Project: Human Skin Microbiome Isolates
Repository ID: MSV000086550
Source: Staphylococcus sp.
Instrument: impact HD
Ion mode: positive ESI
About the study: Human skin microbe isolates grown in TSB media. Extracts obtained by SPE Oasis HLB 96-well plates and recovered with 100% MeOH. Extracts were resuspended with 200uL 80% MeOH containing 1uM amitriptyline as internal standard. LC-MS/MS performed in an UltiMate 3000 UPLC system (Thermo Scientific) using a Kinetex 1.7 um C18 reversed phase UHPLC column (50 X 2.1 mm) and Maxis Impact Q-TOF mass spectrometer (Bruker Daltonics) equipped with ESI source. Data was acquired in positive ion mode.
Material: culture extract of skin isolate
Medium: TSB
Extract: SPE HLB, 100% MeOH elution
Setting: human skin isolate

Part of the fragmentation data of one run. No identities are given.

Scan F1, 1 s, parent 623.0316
269.9251 48
287.9365 52
289.9313 69
290.9151 41
331.9446 129
351.9517 79
353.9478 54
373.9556 43
393.9640 219
395.9619 46
413.9706 143
415.9667 151
455.9833 207
457.9793 68
475.9904 212
477.9859 374
540.0045 999
541.0073 95
558.0150 349
623.0319 977

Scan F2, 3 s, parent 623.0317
289.9314 67
331.9445 109
351.9519 86
393.9642 190
395.9603 43
413.9711 112
415.9673 134
455.9822 188
457.9784 76
475.9894 213
477.9853 356
540.0043 962
541.0087 99
558.0151 340
623.0317 999

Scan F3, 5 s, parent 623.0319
289.9312 58
331.9445 127
351.9505 101
353.9476 53
393.9647 221
413.9713 138
415.9668 127
455.9828 171
457.9772 61
475.9906 239
477.9854 364
540.0041 994
541.0075 100
558.0150 312
623.0318 999

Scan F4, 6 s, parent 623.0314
289.9317 65
290.9158 46
331.9441 116
351.9509 89
353.9469 46
393.9633 186
413.9708 135
415.9649 126
455.9831 158
457.9798 65
475.9894 194
477.9863 368
540.0040 999
541.0064 86
558.0156 313
623.0320 934

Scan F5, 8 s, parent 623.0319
289.9310 59
329.9495 43
331.9441 95
351.9506 80
353.9493 49
373.9558 42
393.9638 198
413.9720 139
415.9649 127
455.9832 182
457.9774 61
475.9890 225
477.9855 375
540.0047 999
541.0057 86
558.0146 312
623.0325 983

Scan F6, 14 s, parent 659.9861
96.8949 76
112.8690 290
114.8663 95
122.9005 103
149.9706 86
158.9425 101
164.0091 79
177.0415 151
180.8845 90
191.0206 102
191.0581 999
193.0164 89
200.0227 138
207.0336 404
216.9051 102
219.0669 921
226.9365 93
232.8804 121
235.0417 403
242.9104 125
248.8563 97
254.8862 88
261.1072 192
270.8616 139
280.0814 84
327.0423 169
365.0968 333
382.0872 123
382.9927 76
430.1962 99
506.2019 164
522.1688 79
527.1558 150
585.2833 77
657.3441 214
658.3013 119

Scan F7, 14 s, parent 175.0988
60.0289 30
68.0151 29
70.0320 999
71.0152 47
84.0505 33
88.0437 24
98.0324 33
112.0615 34
113.0436 32
116.0437 213
130.0726 208
158.0719 59
175.0996 95

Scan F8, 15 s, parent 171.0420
77.0063 10
79.0225 24
80.0183 15
81.0254 14
94.0359 23
96.0517 19
106.0374 51
107.0420 14
123.0423 23
124.0506 88
134.0356 999
135.0392 156
137.0232 12
152.0483 197
153.0517 29
171.0423 43

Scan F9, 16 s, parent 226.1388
70.0317 132
72.0475 10
84.0500 135
86.0659 10
97.0459 13
98.0307 54
99.0626 24
110.0432 18
112.0486 64
113.0081 19
125.0454 999
126.0497 56
127.0609 39
129.0778 13
136.0875 45
137.0472 13
138.1042 31
141.0784 50
153.0431 71
154.0513 486
155.0553 33
156.0629 13
169.0762 51
181.0766 15
181.1139 180
182.1170 14
183.1295 25
209.1110 957
210.1144 74
211.1265 43
226.1391 63

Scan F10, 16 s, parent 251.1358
70.0317 38
93.0152 11
97.0467 14
98.0310 115
110.0440 180
122.0705 33
125.0454 225
153.0432 11
154.0511 18
166.0401 16
166.1132 32
167.0968 379
168.1001 13
178.1141 57
193.0784 10
194.1104 120
195.0945 999
196.0979 35
220.0927 12
223.1388 14
237.1200 15
251.1363 41

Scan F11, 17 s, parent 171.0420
77.0062 12
79.0222 26
80.0180 20
81.0255 19
94.0350 21
96.0514 19
106.0372 63
107.0423 13
123.0422 31
124.0498 92
125.0534 13
134.0355 999
135.0392 138
152.0481 183
153.0518 27
171.0421 32

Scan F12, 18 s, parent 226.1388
70.0315 143
84.0128 21
84.0496 157
85.0090 17
86.0652 23
95.0308 11
97.0474 14
98.0313 62
99.0620 24
110.0434 20
112.0001 11
112.0482 84
113.0053 14
125.0455 999
126.0488 56
127.0607 55
129.0767 16
136.0873 46
138.1034 21
139.0622 12
141.0784 53
153.0433 88
153.1181 10
154.0514 501
155.0552 33
156.0659 11
164.0859 13
169.0759 49
181.0778 30
181.1138 167
183.1293 29
209.1112 846
210.1140 59
211.1259 45
226.1390 50

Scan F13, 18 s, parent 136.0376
64.9807 27
66.9951 16
82.0072 11
91.0234 41
91.9941 195
94.0101 64
103.0255 14
107.0208 14
109.0235 57
110.0073 13
119.0090 999
120.0102 41
136.0375 489

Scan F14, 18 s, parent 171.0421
70.0322 18
77.0067 21
79.0222 39
80.0179 22
81.0253 33
94.0356 27
96.0513 25
106.0369 78
107.0433 21
123.0418 31
124.0500 100
125.0524 12
134.0357 999
135.0390 135
137.0229 16
152.0480 203
153.0510 30
171.0423 67

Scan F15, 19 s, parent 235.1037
70.0317 44
81.0129 19
82.0211 88
83.0288 50
93.0147 55
95.0312 17
98.0311 17
110.0440 999
111.0471 44
121.0131 36
121.0498 15
123.0299 17
125.0457 19
128.0242 52
137.0469 24
138.0424 39
146.0368 293
147.0401 13
149.0480 34
153.0433 12
154.0510 48
162.0809 172
163.0836 11
166.0394 53
189.0934 10
190.0797 16
207.1068 86
217.0912 86
218.0770 14
235.1033 535

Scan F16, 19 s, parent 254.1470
70.0322 42
97.0469 15
98.0311 123
110.0443 22
122.0698 38
125.0457 235
126.0484 12
135.0429 14
154.0520 19
166.1129 36
167.0969 423
168.1000 37
194.1106 120
195.0944 999
196.0977 75
197.1060 14
220.0917 17
237.1187 17
254.1473 113

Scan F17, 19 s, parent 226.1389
70.0323 142
82.0339 17
84.0126 18
84.0497 141
85.0110 22
86.0671 23
97.0470 27
98.0308 118
99.0629 31
104.9850 15
110.0430 57
112.0499 38
124.9937 23
125.0454 999
126.0509 47
127.0255 15
127.0615 56
129.0791 20
134.9996 17
136.0875 39
136.9941 19
137.0473 17
138.1027 35
141.0785 142
148.9895 18
153.0430 73
154.0513 462
155.0564 25
169.0758 130
181.0784 46
181.1146 243
183.1304 22
209.1110 752
210.1129 49
211.1279 57
226.1394 49

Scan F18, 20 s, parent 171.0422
79.0225 24
80.0186 20
81.0253 17
94.0357 24
96.0511 17
106.0374 60
107.0419 14
123.0425 27
124.0500 83
125.0530 14
134.0356 999
135.0392 160
137.0226 13
152.0482 197
153.0511 31
171.0423 22

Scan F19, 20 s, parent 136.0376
65.0047 10
66.9956 20
76.9813 17
82.0085 26
91.0243 92
91.9944 214
94.0107 78
103.0256 14
107.0217 31
109.0232 28
110.0077 68
119.0092 999
120.0116 43
134.0464 23
136.0376 433

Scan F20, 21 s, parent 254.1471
70.0319 34
97.0470 11
98.0310 104
110.0440 19
122.0705 32
125.0455 212
154.0514 19
166.1126 46
167.0970 425
168.0998 33
194.1102 158
195.0944 999
196.0977 84
197.1045 14
220.0916 21
237.1200 19
254.1471 117

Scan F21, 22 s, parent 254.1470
70.0320 31
97.0471 19
98.0310 122
99.0364 11
110.0440 14
122.0704 35
125.0454 215
126.0487 15
153.0439 11
154.0512 18
166.1126 51
167.0970 450
168.0999 38
194.1103 187
195.0944 999
196.0974 84
197.1041 10
220.0913 18
237.1190 20
254.1471 126

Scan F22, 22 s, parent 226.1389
70.0318 119
84.0497 127
97.0467 21
98.0310 46
99.0627 19
112.0485 64
125.0455 999
126.0492 55
127.0607 28
129.0772 18
136.0873 43
137.0469 14
138.1042 22
153.0435 85
154.0512 528
155.0545 29
156.0596 12
164.0872 10
181.0783 15
181.1138 195
182.1176 15
183.1289 18
209.1113 954
210.1146 64
211.1258 24
226.1385 67

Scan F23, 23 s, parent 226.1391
70.0318 153
72.0474 15
82.0348 13
84.0133 15
84.0495 161
85.0089 15
86.0656 14
97.0473 22
98.0304 36
99.0629 44
110.0423 11
112.0488 92
113.0074 20
125.0455 999
126.0491 61
127.0611 57
129.0784 16
136.0883 52
137.0469 15
138.1039 37
139.0641 12
153.0432 79
153.1158 10
154.0514 552
155.0556 40
156.0647 18
164.0849 12
181.0779 28
181.1138 184
182.1181 15
183.1293 42
209.1111 982
210.1145 67
211.1258 67
226.1389 76

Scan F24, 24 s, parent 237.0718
70.0319 10
83.0286 12
84.0499 15
91.0236 12
93.0147 11
110.0437 138
118.0386 45
128.0242 194
129.0281 15
130.0395 13
132.0200 15
136.0515 19
146.0367 999
147.0398 66
148.0164 18
162.0814 19
174.0341 18
194.1109 10
235.1029 54

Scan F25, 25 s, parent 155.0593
68.0171 10
70.0317 687
71.0186 10
71.0346 34
80.0184 21
82.0340 430
82.9493 18
83.0381 18
84.0497 17
85.0082 155
92.9912 25
95.0317 73
97.0467 25
98.0316 72
99.0621 104
103.0261 10
107.0329 15
108.0407 64
109.0473 23
110.0341 33
112.0472 13
114.0171 44
123.0289 39
124.0370 119
125.0448 23
127.0621 376
128.0647 17
130.0401 19
137.0467 49
138.0317 33
148.9901 20
153.0437 67
155.0597 999

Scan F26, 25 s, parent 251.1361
70.0320 31
82.0213 11
83.0291 10
93.0151 10
97.0467 12
98.0311 107
110.0439 171
120.0548 12
122.0706 31
125.0455 211
154.0512 21
166.0402 17
166.1129 26
167.0969 349
168.1007 14
178.1137 65
194.1102 94
195.0943 999
196.0979 34
220.0916 11
223.1392 16
234.1078 10
237.1190 13
251.1356 40

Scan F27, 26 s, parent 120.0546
65.0044 15
77.0067 313
78.0097 23
81.0024 23
91.0245 474
92.0287 65
93.0265 16
93.0405 38
95.0199 124
96.0238 15
97.0244 15
102.0186 77
103.0258 999
104.0289 66
105.0161 129
106.0195 13
117.0311 15
118.0393 91
120.0546 157

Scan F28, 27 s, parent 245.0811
70.0318 41
84.0133 32
84.0498 22
98.0307 10
110.0436 31
120.0544 27
125.0454 525
126.0495 26
141.0779 10
153.0427 19
153.0798 135
154.0840 13
181.0774 999
182.0806 71
226.1456 10
245.0844 17

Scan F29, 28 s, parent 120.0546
65.0045 26
77.0067 340
78.0091 31
81.0022 22
91.0240 441
92.0280 52
93.0384 29
95.0201 129
102.0183 85
103.0257 999
104.0287 93
105.0159 112
117.0322 34
118.0386 90
120.0547 111

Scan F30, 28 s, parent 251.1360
70.0321 30
82.0211 24
83.0289 20
86.0657 19
93.0151 23
95.0310 20
98.0311 88
110.0439 378
111.0469 17
120.0542 14
122.0703 29
125.0453 198
138.0420 11
154.0512 23
166.0397 36
166.1124 14
167.0968 282
168.1001 10
178.1140 125
190.1145 11
194.1101 55
195.0942 999
196.0973 32
223.1389 33
234.1085 20
237.1196 11
251.1361 77

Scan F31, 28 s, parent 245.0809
70.0318 49
84.0134 45
84.0499 31
86.0662 11
110.0440 40
120.0550 21
125.0454 520
126.0488 30
153.0434 21
153.0795 139
181.0774 999
182.0814 66
245.0847 17

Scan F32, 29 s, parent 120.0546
65.0034 26
77.0066 333
78.0064 13
81.0030 31
91.0247 396
92.0270 42
93.0370 34
94.0356 29
95.0195 140
102.0176 93
103.0259 999
104.0289 101
105.0167 150
106.0181 16
117.0309 19
118.0383 69
120.0548 149

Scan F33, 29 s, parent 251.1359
70.0319 34
81.0135 15
82.0211 31
83.0291 35
86.0654 26
93.0149 33
95.0312 25
98.0309 92
110.0438 513
111.0470 26
120.0549 33
121.0137 13
122.0705 28
125.0453 191
130.0401 14
135.0443 11
136.0479 13
138.0420 13
154.0515 23
166.0397 46
166.1124 15
167.0968 294
168.1004 11
178.1139 164
179.1172 16
190.1146 14
193.0780 12
194.1102 55
195.0943 999
196.0976 36
223.1390 36
233.1237 10
234.1085 27
237.1179 11
251.1357 100

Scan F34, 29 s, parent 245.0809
70.0321 34
84.0133 35
84.0499 30
86.0656 12
98.0311 11
110.0447 24
120.0549 26
125.0455 474
126.0488 23
141.0791 11
153.0431 16
153.0799 130
181.0775 999
182.0804 67
245.0839 22

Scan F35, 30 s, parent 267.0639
70.0314 14
84.0498 23
86.0676 11
93.0398 10
98.0304 14
100.0471 116
103.0262 89
104.0314 14
107.0215 33
110.0441 44
120.0547 999
121.0579 67
123.0537 12
125.0452 25
130.9765 95
131.0249 29
136.0383 53
141.0784 17
148.9890 97
149.0366 24
166.0393 12
166.0649 174
166.0995 13
167.0020 26
167.0683 20
171.0445 14
176.0354 57
176.9872 30
178.0774 11
179.0645 14
183.1299 54
194.9991 15
203.0610 74
209.1117 14
211.1272 78
267.0634 82

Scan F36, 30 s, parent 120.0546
65.0054 55
77.0068 353
78.0082 20
80.0181 16
81.0024 20
91.0240 561
92.0286 43
93.0396 22
95.0200 104
102.0178 90
103.0258 999
104.0300 101
105.0172 146
106.0197 21
117.0313 37
118.0391 134
120.0539 168

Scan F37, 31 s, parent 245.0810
70.0317 33
84.0134 34
84.0495 31
86.0658 13
110.0440 27
113.0798 12
120.0546 40
125.0454 431
126.0488 25
141.0786 15
142.0806 11
153.0439 13
153.0795 123
181.0773 999
182.0807 94
183.0895 11
226.1454 13

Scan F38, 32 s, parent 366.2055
70.0321 14
83.0296 24
86.0657 64
93.0155 24
95.0310 29
110.0439 999
111.0464 52
116.0440 61
120.0302 16
120.0548 139
121.0580 15
122.0451 24
136.0494 16
138.0419 86
153.0813 15
156.0548 120
157.0563 14
166.0401 652
166.0625 60
167.0421 53
178.1140 260
179.1174 37
181.0770 20
190.1148 85
199.0888 23
221.0866 14
223.1393 205
224.1426 22
234.1088 337
235.1045 278
236.1070 33
251.1360 356
252.1382 44
253.1152 105
254.1175 13
269.1478 23

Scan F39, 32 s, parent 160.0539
91.0238 10
103.0267 27
105.0414 25
115.0276 235
116.0289 17
117.0307 177
118.0367 27
129.0328 18
130.0402 999
131.0454 113
132.0563 289
133.0284 12
133.0589 17
140.0246 11
142.0415 76
143.0496 340
144.0531 20
158.0380 44
160.0539 434

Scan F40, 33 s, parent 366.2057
70.0323 17
83.0292 17
86.0659 67
93.0150 22
95.0312 42
110.0439 999
111.0461 66
116.0437 33
120.0304 14
120.0547 103
122.0469 17
129.0770 12
136.0516 26
138.0425 72
156.0549 118
166.0401 631
167.0432 39
178.1140 237
179.1170 21
181.0770 20
190.1154 78
191.1188 12
195.0960 13
203.0614 12
203.0869 16
207.1426 12
223.1388 188
224.1417 20
234.1078 329
235.1047 264
236.1068 35
251.1359 302
252.1392 40
253.1156 80
267.0643 12
269.1486 16
